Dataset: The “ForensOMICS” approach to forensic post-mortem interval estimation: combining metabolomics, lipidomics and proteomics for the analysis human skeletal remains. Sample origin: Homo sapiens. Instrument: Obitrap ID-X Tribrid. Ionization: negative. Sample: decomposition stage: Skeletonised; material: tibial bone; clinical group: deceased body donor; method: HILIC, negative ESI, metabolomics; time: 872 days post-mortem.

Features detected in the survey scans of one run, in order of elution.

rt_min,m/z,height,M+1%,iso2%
1.63,637.322,1.3e5,37,-
1.63,661.243,1.2e5,-,-
1.63,610.243,1.2e5,-,-
1.63,455.100,1.2e5,-,-
1.63,549.165,9.4e4,-,-
1.63,513.194,8.9e4,-,-
1.63,645.245,8.6e4,-,-
1.63,640.253,8.6e4,-,-
1.63,529.224,8.4e4,-,-
1.63,597.211,8.2e4,-,-
1.63,709.312,8.2e4,-,-
1.63,501.360,8.0e4,-,-
1.63,652.254,7.6e4,-,-
1.63,786.377,7.5e4,-,-
1.63,752.356,7.0e4,-,-
1.63,512.159,6.7e4,-,-
1.63,420.990,6.6e4,-,-
1.63,511.177,6.5e4,-,-
1.63,793.384,6.2e4,-,-
1.63,677.325,6.0e4,-,-
1.63,470.149,5.9e4,-,-
1.63,626.276,5.6e4,-,-
1.63,453.173,5.6e4,-,-
1.63,556.250,5.4e4,-,-
1.63,780.348,5.1e4,-,-
1.63,471.183,5.0e4,-,-
1.63,768.350,4.9e4,-,-
1.63,668.248,4.8e4,-,-
1.63,971.463,4.5e4,-,-
1.63,1054.481,4.3e4,-,-
1.64,593.255,2.1e5,36,-
1.64,541.223,1.8e5,-,-
1.64,387.112,1.8e5,-,-
1.64,539.206,1.7e5,-,-
1.64,583.231,1.7e5,-,-
1.64,581.216,1.7e5,-,-
1.64,498.180,1.6e5,-,-
1.64,498.942,1.4e5,-,-
1.64,548.939,1.3e5,-,-
1.64,477.360,1.3e5,-,-
1.64,526.174,1.3e5,-,-
1.64,540.190,1.3e5,-,-
1.64,482.148,1.2e5,-,-
1.64,611.226,1.2e5,-,-
1.64,437.178,1.2e5,-,-
1.64,666.269,1.1e5,-,-
1.64,496.164,1.1e5,-,-
1.64,640.290,1.0e5,-,-
1.64,710.312,1.0e5,-,-
1.64,527.207,1.0e5,-,-
1.64,612.261,1.0e5,-,-
1.64,567.200,1.0e5,-,-
1.64,471.220,9.9e4,-,-
1.64,454.154,9.9e4,-,-
1.64,625.243,9.5e4,-,-
1.64,607.232,9.5e4,-,-
1.64,486.180,9.4e4,-,-
1.64,624.258,9.4e4,-,-
1.64,525.192,9.2e4,-,-
1.64,636.259,8.9e4,-,-
1.64,381.190,8.8e4,-,-
1.64,524.159,8.5e4,-,-
1.64,580.271,8.4e4,-,-
1.64,809.416,8.0e4,-,-
1.64,565.222,8.0e4,-,-
1.64,579.237,7.8e4,-,-
1.64,681.318,7.7e4,-,-
1.64,519.370,7.6e4,-,-
1.64,555.201,7.6e4,-,-
1.64,537.192,7.0e4,-,-
1.64,676.243,6.9e4,-,-
1.64,399.111,6.8e4,-,-
1.64,669.317,6.7e4,-,-
1.64,521.386,6.6e4,-,-
1.64,764.356,6.4e4,-,-
1.64,654.269,6.3e4,-,-
1.64,479.188,6.2e4,-,-
1.64,687.352,6.1e4,-,-
1.64,652.290,5.8e4,-,-
1.64,357.101,5.7e4,-,-
1.64,571.234,5.6e4,-,-
1.64,521.197,5.5e4,-,-
1.64,579.201,5.3e4,-,-
1.64,500.159,4.7e4,-,-
1.65,695.242,2.7e5,45,-
1.65,482.185,2.3e5,-,-
1.65,510.180,2.3e5,-,-
1.65,456.169,2.2e5,-,-
1.65,553.222,1.8e5,-,-
1.65,383.116,1.7e5,-,-
1.65,459.219,1.6e5,-,-
1.65,567.237,1.5e5,-,-
1.65,468.169,1.3e5,-,-
1.65,470.185,1.3e5,-,-
1.65,483.219,1.3e5,-,-
1.65,509.234,1.2e5,-,-
1.65,481.204,1.2e5,-,-
1.65,667.306,1.2e5,-,-
1.65,555.238,1.1e5,-,-
1.65,463.192,1.1e5,-,-
1.65,638.275,1.0e5,-,-
1.65,511.213,1.0e5,-,-
1.65,554.205,1.0e5,-,-
1.65,695.334,1.0e5,-,-
1.65,611.264,1.0e5,-,-
1.65,569.216,9.9e4,-,-
1.65,411.111,9.9e4,-,-
1.65,595.232,9.3e4,-,-
1.65,668.285,9.3e4,-,-
1.65,441.122,9.2e4,-,-
1.65,582.251,9.1e4,-,-
1.65,610.281,8.8e4,-,-
1.65,499.251,8.8e4,-,-
1.65,515.245,8.1e4,-,-
1.65,514.174,8.1e4,-,-
1.65,455.137,8.1e4,-,-
1.65,523.213,7.4e4,-,-
1.65,415.232,7.3e4,-,-
1.65,697.313,7.1e4,-,-
1.65,665.288,6.2e4,-,-
1.65,734.345,5.6e4,-,-
1.65,655.303,5.1e4,-,-
1.65,499.213,4.8e4,-,-
1.65,397.185,4.7e4,-,-
1.66,385.132,2.4e5,-,-
1.66,467.224,2.0e5,-,-
1.66,439.193,2.0e5,-,-
1.66,367.211,1.9e5,-,-
1.66,457.204,1.9e5,25,-
1.66,524.195,1.9e5,-,-
1.66,469.153,1.9e5,-,-
1.66,465.208,1.7e5,-,-
1.66,427.143,1.7e5,-,-
1.66,569.254,1.6e5,-,-
1.66,526.209,1.5e5,-,-
1.66,457.153,1.5e5,-,-
1.66,484.164,1.4e5,-,-
1.66,411.148,1.4e5,-,-
1.66,512.195,1.4e5,-,-
1.66,539.244,1.3e5,-,-
1.66,383.205,1.3e5,-,-
1.66,439.142,1.3e5,-,-
1.66,548.018,1.3e5,-,-
1.66,573.362,1.2e5,-,-
1.66,469.204,1.2e5,-,-
1.66,597.248,1.2e5,-,-
1.66,442.191,1.2e5,-,-
1.66,541.261,1.2e5,-,-
1.66,428.176,1.1e5,-,-
1.66,582.288,1.1e5,-,-
1.66,425.126,1.1e5,-,-
1.66,453.158,1.0e5,-,-
1.66,535.211,1.0e5,-,-
1.66,356.106,9.9e4,-,-
1.66,440.175,9.7e4,-,-
1.66,525.229,9.2e4,-,-
1.66,483.168,9.1e4,-,-
1.66,473.235,8.9e4,-,-
1.66,570.288,8.8e4,-,-
1.66,365.195,8.3e4,-,-
1.66,423.199,7.8e4,-,-
1.66,509.197,7.6e4,-,-
1.66,399.200,7.3e4,-,-
1.66,359.206,7.3e4,-,-
1.66,427.231,7.2e4,-,-
1.66,712.101,7.0e4,-,-
1.66,552.277,7.0e4,-,-
1.66,500.196,7.0e4,-,-
1.66,686.340,6.7e4,-,-
1.66,391.211,6.6e4,-,-
1.66,571.346,6.5e4,-,-
1.66,487.251,6.1e4,-,-
1.66,424.181,5.9e4,-,-
1.66,540.226,5.7e4,-,-
1.66,651.309,5.1e4,-,-
1.66,866.439,4.4e4,-,-
1.67,484.201,1.9e5,31,-
1.67,399.148,1.8e5,-,-
1.67,598.015,1.7e5,-,-
1.67,511.250,1.6e5,-,-
1.67,396.187,1.6e5,-,-
1.67,421.215,1.6e5,-,-
1.67,496.200,1.5e5,-,-
1.67,527.245,1.5e5,-,-
1.67,498.217,1.4e5,-,-
1.67,426.197,1.4e5,-,-
1.67,377.232,1.3e5,-,-
1.67,490.228,1.3e5,-,-
1.67,355.247,1.2e5,-,-
1.67,583.270,1.2e5,-,-
1.67,425.214,1.2e5,-,-
1.67,407.167,1.2e5,-,-
1.67,510.216,1.2e5,-,-
1.67,438.197,1.2e5,-,-
1.67,485.235,1.1e5,-,-
1.67,443.137,1.1e5,-,-
1.67,471.169,1.0e5,-,-
1.67,513.229,1.0e5,-,-
1.67,414.197,9.9e4,-,-
1.67,568.272,9.6e4,-,-
1.67,608.259,9.6e4,-,-
1.67,495.256,9.6e4,-,-
1.67,547.250,9.5e4,-,-
1.67,456.207,9.4e4,-,-
1.67,382.171,9.3e4,-,-
1.67,370.171,9.2e4,-,-
1.67,564.275,8.8e4,-,-
1.67,412.182,8.6e4,-,-
1.67,385.221,8.6e4,-,-
1.67,468.207,8.5e4,-,-
1.67,454.191,8.5e4,-,-
1.67,624.297,8.3e4,-,-
1.67,355.074,8.3e4,-,-
1.67,370.121,8.2e4,-,-
1.67,493.240,7.9e4,-,-
1.67,736.362,7.8e4,-,-
1.67,455.174,7.5e4,-,-
1.67,571.271,7.4e4,-,-
1.67,458.223,7.2e4,-,-
1.67,486.218,7.2e4,-,-
1.67,600.298,7.2e4,-,-
1.67,458.986,7.1e4,-,-
1.67,608.304,7.0e4,-,-
1.67,594.286,7.0e4,-,-
1.67,411.125,7.0e4,-,-
1.67,567.276,6.7e4,-,-
1.67,583.344,6.7e4,-,-
1.67,444.208,6.6e4,-,-
1.67,409.221,6.4e4,-,-
1.67,482.224,6.4e4,-,-
1.67,425.164,6.4e4,-,-
1.67,610.316,6.2e4,-,-
1.67,430.192,6.0e4,-,-
1.67,541.298,6.0e4,-,-
1.67,566.291,5.6e4,-,-
1.67,394.171,5.6e4,-,-
1.67,398.166,5.4e4,-,-
1.67,738.378,5.3e4,-,-
1.67,780.385,5.2e4,-,-
1.67,357.139,5.1e4,-,-
1.67,555.314,4.5e4,-,-
1.68,536.234,2.4e5,-,-
1.68,354.126,2.3e5,-,-
1.68,373.171,2.0e5,-,-
1.68,525.266,1.6e5,-,-
1.68,654.106,1.5e5,-,-
1.68,355.211,1.5e5,-,-
1.68,355.160,1.4e5,-,-
1.68,410.203,1.2e5,-,-
1.68,454.229,1.1e5,-,-
1.68,379.247,1.1e5,-,-
1.68,453.209,1.1e5,-,-
1.68,443.175,1.0e5,-,-
1.68,553.260,1.0e5,-,-
1.68,363.142,1.0e5,-,-
1.68,497.235,1.0e5,-,-
1.68,483.255,1.0e5,-,-
1.68,555.276,8.9e4,-,-
1.68,557.292,8.3e4,-,-
1.68,385.171,8.0e4,-,-
1.68,665.325,7.9e4,-,-
1.68,481.240,7.8e4,-,-
1.68,455.225,7.8e4,-,-
1.68,414.111,7.5e4,-,-
1.68,554.292,7.4e4,-,-
1.68,598.282,7.3e4,-,-
1.68,500.233,7.2e4,-,-
1.68,725.445,7.1e4,-,-
1.68,370.208,7.0e4,-,-
1.68,416.213,7.0e4,-,-
1.68,417.197,6.9e4,-,-
1.68,423.235,6.7e4,-,-
1.68,401.215,6.6e4,-,-
1.68,400.182,6.6e4,-,-
1.68,667.339,6.3e4,-,-
1.68,572.303,6.3e4,-,-
1.68,380.192,6.3e4,-,-
1.68,711.364,6.2e4,-,-
1.68,727.461,5.8e4,-,-
1.68,655.340,5.7e4,-,-
1.68,606.287,5.6e4,-,-
1.68,421.184,5.6e4,-,-
1.68,626.313,5.5e4,-,-
1.68,479.224,5.5e4,-,-
1.68,604.110,5.5e4,-,-
1.68,592.309,5.4e4,-,-
1.68,653.328,4.9e4,-,-
1.68,400.132,4.9e4,-,-
1.68,495.220,4.9e4,-,-
1.68,654.345,4.7e4,-,-
1.68,464.212,4.4e4,-,-
1.68,389.195,4.4e4,-,-
1.68,705.355,4.2e4,-,-
1.69,357.263,1.6e5,-,-
1.69,469.240,1.5e5,-,-
1.69,398.202,1.3e5,-,-
1.69,440.213,1.2e5,-,-
1.69,497.271,1.1e5,-,-
1.69,681.355,1.1e5,-,-
1.69,442.229,9.8e4,-,-
1.69,523.250,9.8e4,-,-
1.69,382.208,9.5e4,-,-
1.69,368.192,9.2e4,-,-
1.69,527.282,9.2e4,-,-
1.69,352.219,9.1e4,-,-
1.69,439.230,8.7e4,-,-
1.69,384.187,8.6e4,-,-
1.69,484.239,8.3e4,-,-
1.69,375.216,8.2e4,-,-
1.69,452.213,8.2e4,-,-
1.69,367.160,8.2e4,-,-
1.69,465.245,7.8e4,-,-
1.69,529.261,7.5e4,-,-
1.69,371.155,6.5e4,-,-
1.69,518.223,6.4e4,-,-
1.69,393.226,6.1e4,-,-
1.69,453.245,6.1e4,-,-
1.69,356.192,6.0e4,-,-
1.69,445.206,6.0e4,-,-
1.69,357.226,5.0e4,-,-
1.69,586.320,4.9e4,-,-
1.69,366.177,4.7e4,-,-
1.69,384.137,4.6e4,-,-
1.70,380.975,1.9e5,-,-
1.70,509.271,1.1e5,-,-
1.70,427.180,9.5e4,-,-
1.70,555.351,9.3e4,-,-
1.70,412.218,9.1e4,-,-
1.70,399.186,8.3e4,-,-
1.70,390.162,8.1e4,-,-
1.70,441.194,7.6e4,-,-
1.70,438.234,7.5e4,-,-
1.70,569.292,7.2e4,-,-
1.70,584.303,7.1e4,-,-
1.70,422.202,7.1e4,-,-
1.70,396.223,6.5e4,-,-
1.70,399.236,6.4e4,-,-
1.70,407.205,6.1e4,-,-
1.70,382.954,5.2e4,-,-
1.70,374.203,4.6e4,-,-
1.70,436.218,4.4e4,-,-
1.71,518.989,1.7e5,-,-
1.71,506.987,1.5e5,-,-
1.71,539.282,1.2e5,-,-
1.71,494.969,1.2e5,-,-
1.71,392.975,1.0e5,-,-
1.71,424.964,1.0e5,-,-
1.71,396.969,7.8e4,-,-
1.71,517.992,7.4e4,-,-
1.71,467.190,6.8e4,-,-
1.71,357.176,6.7e4,-,-
1.71,507.255,6.5e4,-,-
1.71,469.277,6.3e4,-,-
1.71,543.276,6.3e4,-,-
1.71,486.255,6.2e4,-,-
1.71,537.266,5.8e4,-,-
1.71,400.218,5.7e4,-,-
1.71,419.190,5.0e4,-,-
1.71,416.177,4.9e4,-,-
1.71,442.991,4.3e4,-,-
1.72,470.223,1.0e5,-,-
1.72,515.282,7.6e4,-,-
1.72,383.169,6.1e4,-,-
1.72,553.336,5.6e4,-,-
1.72,634.319,5.2e4,-,-
1.72,384.223,5.1e4,-,-
1.73,354.233,1.7e5,-,-
1.73,475.270,1.4e5,-,-
1.73,562.954,1.3e5,-,-
1.73,522.982,1.3e5,-,-
1.73,428.213,8.3e4,-,-
1.73,381.263,7.2e4,-,-
1.73,583.001,6.4e4,-,-
1.73,456.971,6.3e4,-,-
1.73,451.195,6.1e4,-,-
1.73,414.234,5.8e4,-,-
1.73,397.275,5.6e4,-,-
1.73,359.221,5.3e4,-,-
1.73,529.300,5.0e4,-,-
1.73,468.969,4.8e4,-,-
1.73,409.207,4.5e4,-,-
1.74,519.277,1.3e5,-,-
1.74,369.176,1.3e5,-,-
1.74,535.019,9.8e4,-,-
1.74,371.192,9.5e4,-,-
1.74,803.068,9.2e4,-,-
1.74,383.192,9.1e4,-,-
1.74,398.239,8.5e4,-,-
1.74,425.232,8.4e4,-,-
1.74,367.197,7.5e4,-,-
1.74,511.287,6.6e4,-,-
1.74,468.244,6.5e4,-,-
1.74,519.255,6.5e4,-,-
1.74,540.277,6.4e4,-,-
1.74,553.297,6.2e4,-,-
1.74,489.321,5.8e4,-,-
1.74,521.271,5.7e4,-,-
1.74,413.201,5.4e4,-,-
1.74,395.191,5.2e4,-,-
1.74,452.229,5.0e4,-,-
